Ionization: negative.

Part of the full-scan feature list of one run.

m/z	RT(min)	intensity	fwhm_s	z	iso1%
250.948	0.12	3.8e1	11	-	-
250.953	0.15	2.9e1	15	-	-
306.799	0.15	2.5e1	8	-	-
308.795	0.27	2.0e1	8	-	-
246.942	0.29	3.4e1	16	-	-
305.794	0.34	2.2e1	13	-	-
247.947	0.39	1.9e1	13	-	-
304.798	0.41	3.1e1	15	-	-
300.802	0.43	1.9e1	7	-	-
304.793	0.48	2.6e1	24	-	-
250.948	0.51	2.9e1	17	-	-
307.799	0.56	2.3e1	7	-	-
246.946	0.58	2.9e1	12	-	-
137.014	0.61	1.9e1	14	-	-
160.896	0.63	6.1e1	5	-	-
532.889	0.71	8.4e2	4	-	-
516.910	0.71	7.1e2	4	-	-
662.850	0.71	4.3e2	4	-	-
792.811	0.71	3.6e2	4	-	-
646.872	0.71	3.6e2	4	-	-
776.835	0.71	3.3e2	4	-	-
502.933	0.71	2.8e2	4	-	-
778.828	0.71	2.3e2	4	-	-
648.872	0.71	2.2e2	4	-	-
630.894	0.71	2.1e2	4	1	65
760.853	0.71	1.9e2	6	-	-
762.853	0.71	1.8e2	7	-	-
908.794	0.71	1.6e2	4	-	-
550.866	0.71	1.6e2	4	-	-
1020.780	0.71	1.5e2	6	-	-
891.820	0.71	1.4e2	4	-	-
1037.762	0.71	1.1e2	4	-	-
1281.711	0.71	9.6e1	4	-	-
1266.720	0.71	9.5e1	4	-	-
923.776	0.71	9.2e1	4	-	-
1135.773	0.71	8.9e1	4	-	-
893.817	0.71	8.7e1	4	-	-
1154.742	0.71	7.3e1	4	-	-
305.928	0.71	6.5e1	5	-	-
926.771	0.71	4.7e1	4	-	-
244.960	0.71	4.3e1	4	-	-
272.962	0.73	1.4e3	4	-	-
288.942	0.73	9.6e2	6	1	27
402.926	0.73	9.1e2	5	1	40
418.905	0.73	7.5e2	5	-	-
274.965	0.73	6.7e2	5	1	21
548.865	0.73	6.7e2	4	-	-
273.969	0.73	6.4e2	5	-	-
304.921	0.73	5.9e2	5	-	-
534.887	0.73	3.6e2	4	-	-
386.950	0.73	3.1e2	4	-	-
808.789	0.73	2.0e2	4	-	-
664.850	0.73	1.9e2	4	-	-
387.952	0.73	1.8e2	4	-	-
564.846	0.73	1.8e2	4	-	-
420.904	0.73	1.8e2	5	-	-
146.965	0.73	1.4e2	6	-	-
1024.773	0.73	9.1e1	4	-	-
679.834	0.73	8.5e1	4	-	-
1268.712	0.73	8.3e1	4	-	-
389.951	0.73	6.1e1	4	-	-
306.925	0.73	4.6e1	5	-	-
308.914	0.73	4.0e1	4	-	-
174.959	0.75	3.8e2	7	-	-
114.992	0.75	8.9e1	6	-	-
303.923	0.75	8.6e1	4	-	-
158.981	0.77	5.0e2	7	-	-
131.085	0.80	1.7e2	5	-	-
565.062	0.90	2.8e2	10	-	-
261.080	0.90	1.9e2	5	-	-
329.984	0.90	1.7e2	8	-	-
536.177	0.92	3.1e3	3	-	-
195.058	0.92	4.8e2	4	-	-
439.088	0.92	1.2e2	8	-	-
438.054	0.94	6.5e2	3	-	-
437.061	0.94	5.7e2	5	-	-
669.074	0.94	5.0e2	3	-	-
452.148	0.94	3.1e2	3	-	-
341.118	0.94	2.6e2	3	-	-
422.036	0.94	1.7e2	4	-	-
242.085	0.94	1.1e2	5	-	-
404.115	0.94	1.0e2	8	-	-
375.969	0.94	3.7e1	8	-	-
295.009	0.95	1.5e2	7	-	-
540.073	0.95	8.3e1	7	-	-
257.903	0.95	5.3e1	6	-	-
162.943	0.97	3.4e1	4	-	-
167.025	0.99	3.5e1	5	-	-
347.945	0.99	2.7e1	5	-	-
197.914	1.00	7.9e1	10	-	-
579.039	1.00	2.2e1	4	-	-
243.907	1.02	1.1e2	11	-	-
245.901	1.04	5.7e1	9	-	-
199.908	1.04	3.5e1	6	-	-
145.068	1.05	2.1e1	8	-	-
161.897	1.09	2.7e1	12	-	-
344.037	1.11	3.1e1	11	-	-
248.947	1.11	3.0e1	9	-	-
250.953	1.11	2.9e1	13	-	-
306.085	1.14	1.4e2	10	1	14
